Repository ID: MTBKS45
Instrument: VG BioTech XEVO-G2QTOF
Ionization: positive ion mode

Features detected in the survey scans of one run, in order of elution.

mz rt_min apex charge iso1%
130.967 4.12 6.6e2 - -
159.967 4.13 3.1e2 - -
199.989 4.13 3.0e2 - -
397.167 4.14 2.7e2 - -
207.067 4.15 2.8e2 - -
237.112 4.15 3.2e2 - -
347.124 4.16 2.7e2 - -
355.119 4.16 6.3e2 - -
325.107 4.17 3.1e2 - -
209.155 4.18 2.8e2 - -
158.003 4.18 4.9e2 - -
197.117 4.18 3.8e2 - -
199.988 4.18 2.9e2 - -
128.950 4.18 3.9e2 - -
182.986 4.19 4.8e2 - -
457.109 4.19 3.6e2 1 34
207.140 4.19 5.6e2 - -
113.964 4.19 2.7e2 - -
199.990 4.20 2.8e2 - -
512.218 4.20 3.7e2 - -
512.208 4.21 5.2e2 - -
355.118 4.21 4.8e2 - -
112.017 4.21 4.1e2 - -
512.200 4.21 3.0e2 - -
325.106 4.21 4.1e2 1 32
224.069 4.21 2.9e2 - -
325.110 4.22 3.4e2 - -
141.958 4.22 4.3e2 - -
209.154 4.22 3.4e2 - -
229.974 4.22 4.5e2 - -
158.002 4.22 2.7e2 - -
719.130 4.23 2.9e2 - -
358.116 4.23 4.7e2 - -
353.174 4.23 3.5e2 - -
721.260 4.23 2.7e2 - -
392.041 4.23 6.2e2 - -
736.097 4.23 3.5e2 - -
513.107 4.23 3.3e2 - -
395.004 4.23 2.8e2 - -
339.069 4.24 4.0e2 - -
734.070 4.24 3.1e2 - -
737.097 4.24 2.9e2 - -
331.113 4.24 2.7e2 - -
350.007 4.24 5.3e2 - -
736.085 4.24 3.5e2 - -
324.081 4.24 4.1e2 - -
699.187 4.24 2.8e2 - -
393.081 4.24 2.7e2 - -
1415.222 4.24 4.2e2 - -
147.044 4.24 5.1e2 - -
1415.247 4.24 6.1e2 - -
680.150 4.24 4.0e2 - -
1077.181 4.25 3.6e2 - -
380.049 4.25 5.9e2 - -
229.977 4.25 5.2e2 - -
392.039 4.25 3.7e2 - -
547.144 4.25 3.6e2 - -
275.058 4.25 3.5e2 - -
680.158 4.25 6.1e2 - -
1077.162 4.25 4.4e2 - -
703.150 4.25 4.2e2 1 41
695.146 4.25 3.3e2 - -
737.087 4.25 2.7e2 - -
681.155 4.25 5.7e2 - -
369.101 4.25 3.6e2 - -
503.116 4.25 3.4e2 1 24
682.168 4.25 3.1e2 - -
391.068 4.25 4.6e2 - -
386.144 4.26 5.3e2 - -
633.114 4.26 4.1e2 - -
1416.240 4.26 3.4e2 1 93
326.060 4.26 2.9e2 - -
527.103 4.26 5.2e2 1 38
633.101 4.26 3.1e2 - -
231.069 4.26 2.9e2 - -
373.073 4.26 2.8e2 - -
209.046 4.26 2.8e2 - -
513.100 4.26 5.2e2 - -
518.139 4.26 4.4e2 - -
1074.149 4.26 3.9e2 - -
987.205 4.26 3.0e2 - -
147.045 4.27 4.8e2 - -
561.156 4.27 2.7e2 - -
339.071 4.27 5.7e2 - -
436.030 4.27 4.1e2 - -
545.127 4.27 4.7e2 - -
719.135 4.27 3.9e2 - -
1074.163 4.27 3.0e2 - -
736.095 4.27 3.3e2 - -
231.065 4.27 2.8e2 - -
734.071 4.28 2.9e2 - -
391.065 4.28 2.8e2 - -
395.008 4.28 2.8e2 - -
441.136 4.28 3.8e2 - -
425.164 4.28 3.0e2 - -
464.215 4.28 4.7e2 - -
176.042 4.29 3.6e2 - -
649.132 4.29 5.7e2 - -
147.042 4.29 3.2e2 - -
457.110 4.29 6.2e2 - -
464.210 4.29 5.5e2 1 21
436.185 4.29 5.3e2 - -
229.976 4.29 5.0e2 1 13
130.966 4.29 3.9e2 - -
513.110 4.30 4.9e2 - -
436.025 4.30 3.4e2 - -
350.008 4.30 4.1e2 1 39
239.097 4.30 3.9e2 - -
207.141 4.31 5.7e2 - -
207.138 4.31 6.3e2 1 10
380.042 4.31 6.6e2 - -
363.069 4.31 6.0e2 - -
698.191 4.31 4.9e2 - -
176.045 4.31 4.6e2 - -
182.987 4.32 3.3e2 - -
719.122 4.32 4.2e2 - -
679.136 4.32 3.9e2 - -
545.134 4.32 3.1e2 - -
147.046 4.32 2.9e2 - -
679.161 4.32 5.5e2 1 46
736.089 4.32 3.9e2 - -
342.094 4.32 3.2e2 - -
395.008 4.32 5.7e2 - -
734.075 4.32 4.6e2 - -
381.048 4.32 4.0e2 - -
395.005 4.33 6.3e2 - -
545.126 4.33 3.5e2 1 23
359.126 4.33 3.8e2 - -
372.126 4.33 3.7e2 - -
355.069 4.33 3.3e2 - -
359.116 4.33 6.3e2 - -
513.099 4.33 4.2e2 - -
649.114 4.33 3.1e2 - -
518.137 4.33 2.7e2 - -
737.089 4.33 2.7e2 - -
397.006 4.34 3.0e2 - -
436.026 4.34 5.2e2 1 38
182.986 4.34 2.7e2 - -
717.109 4.34 2.8e2 - -
326.061 4.35 2.7e2 - -
513.106 4.35 3.4e2 - -
559.201 4.35 2.9e2 - -
679.148 4.35 5.1e2 1 44
147.077 4.36 2.8e2 - -
325.054 4.36 6.6e2 - -
383.111 4.36 4.4e2 - -
649.119 4.36 3.6e2 - -
169.975 4.36 2.7e2 - -
130.967 4.37 5.0e2 - -
229.973 4.37 3.0e2 - -
112.018 4.37 4.5e2 - -
209.153 4.37 2.7e2 - -
649.136 4.38 4.0e2 - -
513.098 4.38 4.0e2 - -
175.037 4.38 4.0e2 - -
339.078 4.39 3.4e2 - -
225.078 4.39 4.6e2 - -
251.188 4.39 3.8e2 - -
141.960 4.39 3.4e2 - -
649.126 4.39 2.7e2 - -
339.071 4.40 3.7e2 - -
154.991 4.40 3.0e2 - -
225.076 4.40 3.3e2 - -
331.121 4.40 3.2e2 - -
517.136 4.41 3.7e2 - -
158.003 4.41 3.5e2 - -
111.024 4.42 2.9e2 - -
182.986 4.43 3.5e2 - -
517.127 4.43 2.8e2 - -
130.967 4.43 4.6e2 - -
648.134 4.44 5.3e2 - -
113.963 4.44 2.7e2 - -
335.063 4.45 5.7e2 - -
209.157 4.45 3.7e2 - -
597.156 4.45 3.0e2 - -
127.038 4.45 2.9e2 - -
317.057 4.46 2.8e2 - -
469.177 4.46 2.7e2 - -
317.049 4.46 4.5e2 - -
133.101 4.46 5.8e2 - -
541.191 4.46 3.8e2 - -
158.003 4.47 4.0e2 - -
231.050 4.47 3.1e2 - -
559.203 4.47 5.9e2 1 24
171.994 4.47 2.8e2 - -
209.153 4.47 5.8e2 - -
612.116 4.47 2.7e2 - -
317.054 4.48 3.3e2 - -
209.159 4.48 3.3e2 - -
182.984 4.49 2.9e2 - -
158.003 4.49 4.5e2 - -
517.139 4.49 3.4e2 - -
648.129 4.50 5.5e2 - -
113.965 4.50 3.5e2 - -
128.951 4.50 3.2e2 - -
340.078 4.50 4.2e2 - -
747.324 4.51 3.0e2 1 55
191.145 4.51 4.1e2 - -
182.190 4.51 2.9e2 - -
127.038 4.52 2.9e2 - -
112.017 4.52 3.8e2 - -
207.141 4.53 3.0e2 - -
209.154 4.53 4.4e2 - -
231.054 4.53 3.1e2 - -
199.991 4.53 3.0e2 - -
472.163 4.54 4.3e2 - -
182.987 4.54 2.9e2 - -
112.020 4.55 3.7e2 - -
176.114 4.55 3.6e2 - -
159.965 4.56 2.8e2 - -
141.958 4.56 4.3e2 - -
176.110 4.56 4.1e2 - -
207.142 4.56 3.2e2 - -
207.063 4.56 6.6e2 - -
409.183 4.57 3.3e2 1 19
165.130 4.57 3.2e2 - -
199.989 4.58 3.1e2 - -
112.018 4.58 4.2e2 - -
169.978 4.59 2.8e2 - -
141.961 4.59 2.9e2 - -
317.050 4.60 3.5e2 - -
648.133 4.60 3.2e2 - -
647.120 4.61 6.2e2 - -
207.141 4.61 2.7e2 - -
171.993 4.61 4.1e2 - -
335.059 4.61 3.6e2 - -
130.967 4.61 5.8e2 - -
207.063 4.62 3.6e2 - -
182.985 4.62 3.1e2 - -
317.049 4.62 3.0e2 - -
236.170 4.62 2.7e2 - -
128.950 4.62 2.9e2 - -
409.090 4.62 2.8e2 - -
335.064 4.63 4.8e2 - -
158.002 4.63 4.5e2 - -
335.058 4.63 3.4e2 - -
161.100 4.63 3.1e2 - -
207.102 4.64 3.1e2 - -
133.098 4.64 5.1e2 - -
182.985 4.65 3.0e2 - -
388.172 4.65 2.8e2 - -
335.069 4.65 3.0e2 - -
502.166 4.65 3.7e2 - -
154.991 4.65 2.8e2 - -
388.162 4.66 4.1e2 - -
182.990 4.66 3.3e2 - -
502.175 4.66 6.1e2 - -
207.104 4.66 4.1e2 - -
335.060 4.67 3.0e2 - -
631.143 4.67 4.0e2 1 39
577.184 4.67 5.8e2 - -
592.172 4.68 6.1e2 - -
222.097 4.68 5.9e2 - -
1202.397 4.68 5.6e2 - -
638.249 4.68 2.9e2 - -
279.091 4.68 2.8e2 - -
207.136 4.68 3.5e2 - -
1203.403 4.68 3.0e2 - -
577.176 4.68 4.9e2 1 27
593.178 4.69 2.7e2 - -
1202.383 4.69 5.5e2 1 59
592.177 4.69 4.3e2 - -
112.018 4.69 5.0e2 - -
541.191 4.70 4.8e2 - -
647.125 4.70 6.3e2 - -
207.138 4.70 5.4e2 - -
182.988 4.70 3.5e2 - -
592.184 4.70 3.7e2 - -
559.202 4.70 3.3e2 - -
171.994 4.71 2.8e2 - -
192.066 4.72 5.4e2 - -
159.961 4.72 2.8e2 - -
236.169 4.72 4.6e2 - -
199.988 4.72 2.7e2 - -
113.964 4.73 4.2e2 - -
128.952 4.73 3.5e2 - -
171.150 4.73 3.0e2 - -
171.993 4.75 3.2e2 - -
205.124 4.75 4.9e2 - -
141.958 4.75 3.8e2 - -
205.119 4.76 4.2e2 - -
169.975 4.76 2.7e2 - -
205.123 4.77 5.7e2 1 14
610.211 4.77 3.9e2 - -
236.170 4.77 3.5e2 - -
199.990 4.77 3.3e2 - -
205.129 4.78 3.2e2 - -
112.018 4.78 5.5e2 - -
159.968 4.79 2.6e2 - -
575.186 4.79 6.4e2 - -
130.964 4.79 4.2e2 - -
171.993 4.80 3.1e2 - -
159.963 4.80 2.8e2 - -
207.067 4.81 4.3e2 - -
575.172 4.81 4.4e2 - -
137.987 4.81 3.0e2 - -
182.987 4.81 4.2e2 - -
141.961 4.82 3.6e2 - -
207.064 4.82 4.6e2 - -
647.118 4.82 2.7e2 - -
128.949 4.82 2.7e2 - -
199.989 4.83 3.2e2 - -
128.951 4.83 4.3e2 - -
207.065 4.84 6.4e2 - -
141.958 4.84 3.6e2 - -
575.174 4.84 4.3e2 - -
171.149 4.84 3.1e2 - -
647.127 4.85 4.0e2 - -
171.995 4.86 2.8e2 - -
154.990 4.86 3.2e2 - -
191.145 4.87 3.0e2 - -
182.985 4.87 3.9e2 - -
158.000 4.87 2.9e2 - -
130.968 4.87 4.6e2 - -
207.068 4.87 3.1e2 - -
236.167 4.87 3.2e2 - -
191.142 4.88 6.1e2 1 11
207.065 4.88 4.6e2 - -
163.110 4.88 3.1e2 - -
171.994 4.90 4.0e2 - -
199.988 4.90 3.6e2 - -
191.144 4.90 2.8e2 - -
171.151 4.90 3.0e2 - -
154.990 4.91 3.7e2 - -
575.172 4.91 5.3e2 1 55
592.172 4.92 2.8e2 - -
351.111 4.92 6.0e2 - -
112.018 4.92 5.3e2 - -
335.066 4.92 3.7e2 - -
575.180 4.93 4.7e2 - -
809.325 4.93 5.7e2 - -
631.148 4.93 5.3e2 - -
747.332 4.93 3.0e2 - -
647.114 4.93 2.8e2 - -
368.111 4.93 3.1e2 - -
199.989 4.93 4.0e2 - -
317.051 4.93 2.7e2 - -
592.182 4.94 6.1e2 - -
647.125 4.94 4.8e2 1 31
747.318 4.94 4.0e2 - -
794.340 4.94 3.3e2 - -
794.318 4.95 3.1e2 - -
159.966 4.95 2.9e2 - -
141.958 4.95 4.9e2 - -
810.323 4.95 2.9e2 - -
158.003 4.95 3.9e2 - -
575.173 4.95 2.9e2 - -
191.143 4.96 5.6e2 - -
112.018 4.96 5.9e2 - -
592.171 4.96 3.1e2 - -
793.319 4.96 2.8e2 - -
169.979 4.96 3.7e2 - -
236.170 4.97 3.1e2 - -
317.050 4.97 3.1e2 - -
335.059 4.97 4.6e2 - -
113.965 4.97 2.8e2 - -
457.207 4.98 4.4e2 - -
236.167 4.98 4.4e2 - -
207.139 4.98 3.4e2 - -
158.005 4.98 2.8e2 - -
335.062 4.98 4.5e2 - -
647.106 4.98 2.6e2 - -
647.136 4.98 3.0e2 - -
182.985 4.99 4.0e2 - -
184.985 4.99 3.0e2 - -
199.990 5.01 3.6e2 - -
647.126 5.01 3.6e2 - -
171.993 5.01 3.9e2 - -
207.065 5.02 5.5e2 - -
369.120 5.03 3.1e2 - -
495.161 5.03 3.0e2 - -
158.006 5.03 3.1e2 - -
207.160 5.03 5.4e2 - -
128.951 5.04 4.5e2 - -
495.168 5.04 3.2e2 - -
457.220 5.04 3.0e2 - -
133.102 5.04 4.4e2 - -
209.155 5.05 3.4e2 - -
440.195 5.05 3.2e2 - -
184.985 5.05 2.8e2 - -
421.183 5.05 3.3e2 - -
458.207 5.05 3.2e2 - -
154.993 5.05 3.2e2 - -
159.962 5.05 2.7e2 - -
207.067 5.06 3.3e2 - -
439.200 5.07 2.9e2 - -
575.185 5.07 3.1e2 - -
182.988 5.07 3.5e2 - -
182.984 5.09 4.8e2 - -
154.989 5.09 2.8e2 - -
158.003 5.10 4.4e2 - -
207.140 5.10 3.9e2 - -
225.150 5.10 6.0e2 1 23
112.018 5.10 5.6e2 - -
182.988 5.11 3.9e2 - -
620.275 5.11 3.8e2 - -
573.274 5.11 5.6e2 - -
369.112 5.13 4.0e2 - -
192.051 5.14 3.3e2 - -
369.119 5.14 2.8e2 - -
